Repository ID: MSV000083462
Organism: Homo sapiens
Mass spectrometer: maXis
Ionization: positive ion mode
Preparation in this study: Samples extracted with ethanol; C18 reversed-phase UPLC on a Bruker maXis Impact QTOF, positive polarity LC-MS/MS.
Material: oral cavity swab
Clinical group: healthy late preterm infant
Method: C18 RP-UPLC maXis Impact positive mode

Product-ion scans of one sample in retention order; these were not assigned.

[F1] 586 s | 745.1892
BEGIN PEAKS
99.082=53
117.092=39
176.139=56
233.175=49
337.105=71
342.726=38
380.249=38
389.253=41
409.268=73
438.296=61
438.795=65
447.294=109
467.313=114
467.813=55
496.332=78
505.341=67
525.342=40
554.376=60
621.424=40
679.460=41
737.516=68
745.186=1000
END PEAKS

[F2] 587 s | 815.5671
BEGIN PEAKS
99.082=14
117.091=42
157.105=28
175.134=26
186.124=29
215.146=14
233.178=23
244.167=18
337.106=20
389.252=44
447.296=40
448.300=19
505.343=48
563.376=37
564.386=16
621.419=31
622.428=11
679.463=29
680.466=21
737.506=31
795.551=22
815.567=1000
END PEAKS

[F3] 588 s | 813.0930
BEGIN PEAKS
115.075=284
117.092=539
157.123=289
175.134=526
186.125=233
233.177=413
244.167=282
337.102=281
371.240=221
389.256=534
447.295=729
505.338=1000
506.345=352
563.377=864
564.385=336
621.424=449
622.430=328
679.462=599
680.468=249
737.501=339
738.505=213
795.545=437
END PEAKS

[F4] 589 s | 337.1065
BEGIN PEAKS
335.183=135
337.106=1000
END PEAKS

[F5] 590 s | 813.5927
BEGIN PEAKS
99.082=248
115.077=373
117.091=854
157.104=409
157.124=349
175.133=566
186.126=299
233.176=554
244.165=300
331.208=287
337.102=295
389.252=675
447.298=921
448.298=294
505.334=794
563.381=886
621.423=1000
622.434=243
679.461=753
737.502=479
738.509=354
795.548=415
END PEAKS

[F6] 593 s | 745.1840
BEGIN PEAKS
117.091=46
157.103=28
157.125=28
175.133=39
186.126=54
337.109=26
351.225=44
380.252=39
389.252=59
409.271=46
409.774=44
438.290=73
447.298=60
467.312=73
496.334=53
525.355=51
554.378=34
563.388=37
621.423=44
679.464=41
737.511=58
745.186=1000
END PEAKS

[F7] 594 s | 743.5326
BEGIN PEAKS
117.092=627
175.135=440
186.126=487
337.109=419
351.225=345
371.242=360
389.259=392
409.274=1000
409.768=464
438.292=553
438.793=343
447.296=519
467.312=813
467.816=496
496.339=362
496.841=436
505.343=534
525.356=470
554.385=504
621.416=483
679.462=458
737.505=538
END PEAKS

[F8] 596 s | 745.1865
BEGIN PEAKS
117.091=57
157.125=30
175.134=32
351.234=39
380.242=43
389.256=30
409.272=39
438.294=67
438.791=35
447.296=56
467.310=69
467.815=38
496.334=58
496.838=29
505.334=44
525.354=45
525.860=31
563.382=37
621.424=44
679.461=45
737.510=48
745.185=1000
END PEAKS

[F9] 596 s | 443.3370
BEGIN PEAKS
179.067=68
315.098=75
389.176=91
441.325=36
443.337=1000
END PEAKS

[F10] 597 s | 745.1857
BEGIN PEAKS
99.082=41
117.092=55
157.124=28
175.135=42
337.103=30
389.250=39
409.270=66
438.292=52
447.300=32
467.317=39
496.331=51
496.833=35
505.339=32
525.347=28
525.855=36
554.372=31
554.881=29
563.389=29
621.425=37
679.460=41
737.505=55
745.184=1000
END PEAKS

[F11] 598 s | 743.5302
BEGIN PEAKS
115.076=444
117.092=616
175.133=604
215.145=307
233.177=402
380.248=520
389.252=433
409.269=597
409.772=323
438.293=942
438.795=356
447.296=683
467.315=912
496.332=1000
496.842=560
505.338=502
525.361=381
563.384=691
583.899=309
621.423=530
679.459=472
737.513=597
END PEAKS

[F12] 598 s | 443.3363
BEGIN PEAKS
179.068=46
259.039=60
315.098=76
333.108=82
389.169=59
441.317=61
443.337=1000
END PEAKS

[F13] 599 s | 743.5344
BEGIN PEAKS
117.091=926
157.120=423
175.133=703
186.125=594
232.114=418
233.176=548
380.250=457
380.752=488
389.253=849
409.272=923
438.291=824
447.288=769
467.310=694
467.815=677
496.335=1000
496.834=429
505.334=781
525.357=594
563.378=671
621.423=522
679.466=446
737.511=762
END PEAKS

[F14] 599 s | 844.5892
BEGIN PEAKS
99.081=19
117.091=37
157.106=23
157.121=21
175.134=39
186.125=18
215.149=19
233.177=17
331.209=13
337.108=27
389.253=42
447.296=44
505.337=51
563.381=40
621.427=30
622.420=17
679.462=42
680.464=22
737.503=31
738.511=13
795.543=32
844.590=1000
END PEAKS

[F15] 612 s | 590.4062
BEGIN PEAKS
115.077=20
117.092=19
174.071=30
175.130=18
204.092=21
209.028=22
232.115=23
233.113=31
247.050=27
249.059=27
307.111=17
313.195=18
389.249=56
409.274=36
447.296=41
467.318=20
467.817=20
496.836=20
539.276=17
563.387=36
590.405=1000
END PEAKS

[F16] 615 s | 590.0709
BEGIN PEAKS
117.093=28
155.078=27
174.073=42
175.068=21
203.093=33
204.091=17
209.030=24
232.113=53
233.112=20
249.064=53
261.137=27
307.108=17
313.199=16
365.146=24
389.250=27
447.294=39
496.340=24
505.335=20
539.276=16
563.379=27
587.547=15
590.070=1000
END PEAKS

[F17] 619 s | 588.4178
BEGIN PEAKS
117.094=784
155.080=1000
174.072=643
203.092=887
232.114=822
249.057=600
290.157=514
380.256=541
505.341=411
558.013=789
586.047=508
END PEAKS

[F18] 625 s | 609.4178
BEGIN PEAKS
117.092=22
174.073=41
175.071=26
175.132=22
203.094=18
204.092=23
232.117=21
249.065=37
313.197=17
331.215=16
351.227=20
365.142=16
371.239=21
389.251=26
390.252=15
447.296=32
496.336=29
496.833=25
505.339=49
525.352=15
563.383=26
609.417=1000
END PEAKS

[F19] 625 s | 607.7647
BEGIN PEAKS
115.076=492
117.093=530
174.073=488
203.094=425
232.117=555
249.062=422
331.212=410
365.146=377
380.751=359
389.251=538
409.266=477
409.769=374
438.287=583
445.278=339
447.295=1000
448.299=354
467.311=467
467.815=415
505.338=902
525.352=399
563.382=583
605.422=349
END PEAKS

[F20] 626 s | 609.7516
BEGIN PEAKS
117.093=17
155.078=19
174.072=27
175.136=26
203.094=21
261.134=19
273.194=17
305.092=18
313.200=25
331.218=17
365.147=29
380.245=26
389.253=26
409.271=25
438.289=32
447.290=56
467.309=23
496.839=18
505.336=46
506.342=17
563.381=42
609.752=1000
END PEAKS

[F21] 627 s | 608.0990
BEGIN PEAKS
117.091=833
155.079=320
174.072=689
175.132=374
203.091=672
215.144=365
232.116=742
249.063=383
313.196=335
351.231=376
371.240=446
380.248=436
380.749=328
389.256=858
409.272=499
438.295=503
447.295=840
467.316=536
496.337=348
505.333=689
554.376=354
563.379=1000
END PEAKS

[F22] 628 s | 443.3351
BEGIN PEAKS
259.032=27
315.103=44
389.172=73
441.319=90
443.336=1000
END PEAKS

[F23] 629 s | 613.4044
BEGIN PEAKS
174.072=66
175.067=32
203.093=62
209.032=42
232.117=37
247.048=58
249.062=67
305.092=31
307.107=66
365.147=42
423.192=34
447.299=34
505.344=37
539.274=41
563.374=52
597.322=26
609.412=38
609.754=464
610.085=1000
610.421=550
610.756=180
611.086=77
END PEAKS

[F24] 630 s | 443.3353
BEGIN PEAKS
105.035=34
179.069=77
259.034=80
315.097=47
333.107=58
389.172=61
441.319=51
443.336=1000
END PEAKS

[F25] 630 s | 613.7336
BEGIN PEAKS
99.082=74
117.090=122
174.073=192
175.071=97
203.094=88
209.033=99
232.116=157
247.049=156
249.060=89
261.137=85
305.090=84
307.106=160
365.142=103
389.253=78
423.186=80
505.339=164
563.387=142
609.756=144
610.085=674
610.420=1000
610.751=434
611.088=237
END PEAKS

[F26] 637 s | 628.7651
BEGIN PEAKS
99.082=23
174.074=45
175.132=24
186.127=42
203.094=25
232.117=34
262.127=20
313.206=27
389.250=54
409.267=37
409.771=24
438.296=20
447.298=79
467.314=26
496.838=24
503.323=18
505.341=45
525.343=21
563.379=45
564.378=18
621.421=62
628.764=1000
END PEAKS

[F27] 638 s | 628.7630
BEGIN PEAKS
117.091=27
174.074=39
175.070=22
175.133=29
203.095=22
232.114=26
261.135=30
351.229=25
380.244=40
389.250=55
409.269=33
423.192=20
438.294=20
447.295=64
496.329=31
503.323=21
505.337=53
539.266=24
563.380=47
621.424=45
622.432=21
628.764=1000
END PEAKS

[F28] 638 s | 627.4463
BEGIN PEAKS
99.082=52
117.093=163
157.103=56
175.135=72
203.092=89
232.114=103
247.049=71
313.198=88
380.254=91
389.253=119
409.274=79
438.287=113
447.299=124
467.314=81
496.330=95
505.338=101
542.013=82
563.376=94
621.422=115
623.034=56
624.035=1000
625.036=151
END PEAKS

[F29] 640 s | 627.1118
BEGIN PEAKS
117.092=125
175.135=91
186.125=92
232.114=68
233.175=95
313.201=74
331.208=78
371.245=83
380.248=150
389.252=155
409.268=135
438.290=92
438.787=68
447.293=172
496.333=101
505.336=100
542.014=86
563.377=166
621.423=133
623.040=109
624.036=1000
625.037=78
END PEAKS

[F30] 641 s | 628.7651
BEGIN PEAKS
117.092=28
157.103=20
174.073=24
175.133=23
186.120=20
203.094=19
232.113=27
249.064=30
313.198=29
342.220=18
380.246=29
389.251=63
409.269=39
438.289=36
447.294=59
467.311=39
467.811=23
496.329=23
505.334=65
563.379=39
621.420=57
628.765=1000
END PEAKS

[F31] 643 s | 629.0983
BEGIN PEAKS
117.091=34
157.105=22
157.119=19
175.133=21
186.125=22
203.095=19
232.114=19
313.198=30
380.245=41
389.253=61
409.270=20
438.288=35
438.792=27
447.295=73
467.309=30
467.816=19
505.339=49
563.378=44
564.381=21
621.422=41
622.423=27
629.099=1000
END PEAKS

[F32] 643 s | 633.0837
BEGIN PEAKS
117.090=62
174.072=137
203.095=85
209.032=83
247.046=85
249.062=103
251.059=66
307.103=103
365.141=71
423.188=71
447.293=94
505.338=133
539.270=93
563.378=117
597.313=80
621.417=101
629.097=107
629.432=858
629.769=1000
630.104=461
630.440=139
630.771=63
END PEAKS

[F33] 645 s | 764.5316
BEGIN PEAKS
117.091=82
157.102=72
175.133=84
186.124=69
261.134=62
313.199=60
351.227=71
389.253=76
409.270=127
438.298=61
438.790=86
447.293=97
467.309=148
467.810=59
496.335=76
525.354=112
554.370=58
554.880=72
563.380=60
679.465=69
737.502=91
764.532=1000
END PEAKS

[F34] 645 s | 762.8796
BEGIN PEAKS
117.093=648
157.120=608
175.134=852
186.125=559
232.113=679
313.197=491
380.249=624
380.748=871
389.255=713
409.267=657
438.294=815
438.795=494
447.294=1000
467.310=605
467.818=682
496.332=917
496.837=784
505.330=698
525.355=923
563.386=586
679.461=614
737.513=969
END PEAKS

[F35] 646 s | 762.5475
BEGIN PEAKS
99.081=677
115.075=472
117.092=1000
157.103=441
175.133=731
186.125=423
232.112=392
380.250=844
409.268=813
438.286=800
447.291=644
467.315=920
467.808=690
496.330=592
496.839=400
505.341=400
525.355=895
554.377=408
563.373=428
583.391=508
621.430=631
737.502=505
END PEAKS

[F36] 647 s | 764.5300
BEGIN PEAKS
117.092=88
175.133=119
186.124=103
215.144=61
233.174=90
261.132=62
313.201=61
380.248=97
389.255=74
409.266=87
409.769=72
438.287=145
447.294=87
467.309=126
467.814=77
496.331=90
505.336=79
563.379=136
621.425=75
679.461=93
737.501=57
764.533=1000
END PEAKS

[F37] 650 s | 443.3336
BEGIN PEAKS
179.067=51
259.036=34
315.095=73
333.121=31
389.170=65
443.336=1000
END PEAKS

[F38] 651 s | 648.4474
BEGIN PEAKS
117.090=57
174.077=30
175.131=26
186.124=40
313.200=35
337.106=679
338.108=85
380.254=41
389.253=69
409.268=45
438.294=75
447.296=69
467.312=69
467.805=25
496.336=33
505.338=53
506.341=26
525.351=30
561.379=28
563.383=53
621.422=66
648.446=1000
END PEAKS

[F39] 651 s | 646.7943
BEGIN PEAKS
117.090=196
175.136=239
203.095=111
331.209=153
337.105=1000
380.242=157
389.258=173
409.269=160
409.767=147
438.289=135
438.792=117
447.298=319
467.312=157
487.332=138
496.334=215
496.835=157
505.337=346
563.379=246
564.382=114
603.409=112
621.415=233
622.434=109
END PEAKS

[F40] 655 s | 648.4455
BEGIN PEAKS
117.092=38
175.133=24
186.125=27
233.176=21
313.201=34
331.210=23
337.106=160
371.241=27
380.250=46
389.253=47
409.268=51
438.290=35
438.792=21
447.296=58
467.312=48
467.814=21
496.333=24
505.340=42
554.377=20
563.376=56
621.419=53
648.446=1000
END PEAKS

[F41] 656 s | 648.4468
BEGIN PEAKS
117.093=34
175.133=24
186.124=32
313.198=27
337.105=133
351.225=31
380.247=36
389.252=50
390.256=24
409.268=44
438.291=52
438.794=22
447.292=59
448.298=21
467.313=46
467.810=26
496.331=32
505.338=58
525.354=30
563.379=49
621.420=56
648.447=1000
END PEAKS

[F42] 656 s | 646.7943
BEGIN PEAKS
117.091=565
157.103=482
175.133=516
186.124=444
203.093=339
313.198=423
337.104=1000
351.227=350
380.246=621
389.252=771
409.268=696
438.289=423
447.294=968
448.298=398
467.310=440
467.813=375
496.333=501
505.338=615
525.352=468
563.377=583
621.416=826
622.425=336
END PEAKS

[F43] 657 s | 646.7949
BEGIN PEAKS
117.092=411
157.102=287
174.072=306
175.134=226
233.178=221
313.200=370
331.210=230
337.106=1000
380.248=316
389.251=756
409.270=390
409.768=277
438.292=457
438.794=251
447.294=818
467.314=361
467.815=265
496.331=321
505.337=762
563.378=510
621.421=578
622.429=254
END PEAKS

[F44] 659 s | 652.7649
BEGIN PEAKS
117.093=46
174.072=76
203.094=59
209.033=44
232.114=61
247.048=51
249.062=80
261.140=47
307.103=66
337.105=1000
338.112=203
365.151=69
389.252=70
423.189=45
447.300=46
481.228=61
563.384=69
621.418=103
648.780=108
649.115=397
649.451=259
649.783=132
END PEAKS

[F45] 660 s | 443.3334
BEGIN PEAKS
163.074=24
179.068=44
259.034=44
294.036=33
315.099=48
333.106=64
389.174=96
441.324=49
443.335=1000
END PEAKS

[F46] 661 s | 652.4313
BEGIN PEAKS
99.081=33
174.071=66
175.070=67
209.031=34
249.062=76
305.090=34
307.104=55
337.055=39
337.106=1000
338.109=196
365.148=51
389.252=43
447.295=53
505.332=38
539.271=37
563.378=34
621.417=62
648.445=100
648.779=581
649.115=625
649.448=329
649.775=57
END PEAKS

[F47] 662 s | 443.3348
BEGIN PEAKS
115.966=25
179.066=26
241.025=25
315.093=44
316.105=26
333.109=28
389.166=104
441.321=53
443.335=1000
END PEAKS

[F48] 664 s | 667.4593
BEGIN PEAKS
115.076=62
117.092=55
233.176=31
261.136=30
313.198=57
389.256=72
409.269=90
409.763=43
438.288=60
445.280=30
447.292=111
467.300=38
496.329=43
496.830=44
505.343=107
525.351=50
554.379=28
561.366=48
563.375=63
621.419=60
622.430=31
667.457=1000
END PEAKS

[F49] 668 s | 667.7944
BEGIN PEAKS
117.093=36
157.104=27
175.133=40
186.126=32
313.199=29
342.228=29
380.245=39
380.752=32
389.252=72
409.267=77
409.769=33
438.287=46
438.792=29
447.292=85
448.296=28
467.311=39
496.332=30
505.337=78
554.376=33
563.381=56
621.422=75
667.793=1000
END PEAKS

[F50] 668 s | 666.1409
BEGIN PEAKS
117.092=885
175.133=708
186.125=436
203.092=391
233.173=454
313.199=569
331.207=376
342.220=418
371.242=407
380.246=710
389.250=861
409.269=664
438.286=458
438.793=628
447.288=779
467.313=916
496.333=587
505.334=934
525.355=422
563.381=1000
564.382=383
621.419=998
END PEAKS

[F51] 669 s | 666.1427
BEGIN PEAKS
117.091=644
175.134=289
186.124=306
215.144=279
232.111=264
233.174=328
313.198=312
351.227=328
380.246=400
389.255=664
409.267=545
438.291=629
438.792=333
447.293=1000
467.311=496
496.333=533
496.838=275
505.335=864
525.354=303
563.382=627
621.419=815
622.421=292
END PEAKS

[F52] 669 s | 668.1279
BEGIN PEAKS
117.091=62
186.126=52
233.174=39
313.199=48
351.227=41
371.239=41
380.245=82
389.254=94
409.268=74
438.294=110
438.790=38
447.295=104
467.312=136
467.813=55
496.333=65
496.836=42
505.336=96
525.355=49
563.375=76
621.423=78
622.422=44
668.129=1000
END PEAKS

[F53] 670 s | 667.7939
BEGIN PEAKS
117.092=56
157.105=27
175.132=30
186.124=34
313.200=26
331.207=23
351.225=22
380.248=37
380.745=22
389.253=49
409.267=74
438.292=70
447.296=86
467.311=45
496.330=44
505.335=55
506.336=21
525.352=38
525.851=22
563.375=46
621.420=67
667.795=1000
END PEAKS

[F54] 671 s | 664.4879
BEGIN PEAKS
117.091=593
175.134=610
186.123=490
233.176=392
351.225=349
380.247=611
389.252=814
409.268=810
409.768=400
438.290=897
438.790=393
447.297=1000
448.298=320
467.309=524
467.814=435
496.330=435
496.830=363
505.336=760
525.848=314
563.378=663
621.421=836
622.431=422
END PEAKS

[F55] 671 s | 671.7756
BEGIN PEAKS
117.089=33
174.073=75
203.089=47
232.115=70
247.053=55
249.061=58
261.136=37
305.086=32
365.149=36
405.179=32
423.187=40
481.231=52
505.337=44
539.274=43
563.380=60
597.311=33
621.419=65
667.797=167
668.127=1000
668.462=887
668.798=425
669.127=94
END PEAKS

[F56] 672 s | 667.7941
BEGIN PEAKS
117.091=52
157.106=23
175.131=46
186.124=34
313.197=24
351.225=22
380.249=46
380.755=23
389.252=69
409.270=78
409.770=25
438.292=56
447.297=78
467.312=45
496.332=41
496.837=32
505.336=48
525.354=22
554.378=32
563.381=66
621.422=71
667.793=1000
END PEAKS

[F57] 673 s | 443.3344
BEGIN PEAKS
117.958=28
179.066=74
315.098=90
333.109=40
343.169=25
389.171=67
441.317=34
443.336=1000
END PEAKS

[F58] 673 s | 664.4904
BEGIN PEAKS
117.091=715
157.122=369
175.133=772
186.124=604
215.145=351
313.200=353
331.207=443
351.224=462
380.249=629
389.252=925
409.270=946
409.770=342
438.290=851
438.791=370
447.294=1000
467.309=599
467.812=332
496.332=582
505.337=734
525.358=335
563.380=979
621.422=861
END PEAKS

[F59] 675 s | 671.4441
BEGIN PEAKS
174.073=44
175.073=24
203.092=27
209.030=24
232.113=21
249.064=24
261.133=18
307.103=29
365.146=30
389.252=23
423.192=38
506.340=19
539.276=23
563.380=24
621.425=40
655.359=19
667.452=58
667.794=791
668.128=1000
668.462=627
668.797=226
669.130=70
END PEAKS

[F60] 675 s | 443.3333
BEGIN PEAKS
177.027=28
179.068=93
259.033=53
315.098=70
333.105=53
352.674=42
389.167=80
441.326=62
443.336=1000
END PEAKS

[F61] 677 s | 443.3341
BEGIN PEAKS
179.067=142
259.036=42
315.098=97
333.108=62
343.164=38
352.681=82
353.183=133
353.681=43
389.176=90
441.326=69
443.335=1000
END PEAKS

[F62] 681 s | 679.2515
BEGIN PEAKS
175.134=20
186.123=27
337.025=19
337.106=521
338.107=123
365.137=1000
366.141=242
367.144=34
380.246=30
389.255=21
438.291=39
447.296=25
466.316=29
496.335=24
561.375=20
621.421=28
677.124=44
677.454=31
END PEAKS

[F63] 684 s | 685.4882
BEGIN PEAKS
99.081=261
117.090=432
175.134=510
215.149=325
313.196=393
331.210=442
380.247=291
380.747=297
389.251=607
409.268=792
438.289=792
438.792=447
447.292=1000
467.310=583
496.335=487
496.836=320
505.336=688
525.350=393
554.374=362
563.377=596
621.421=588
679.462=576
END PEAKS
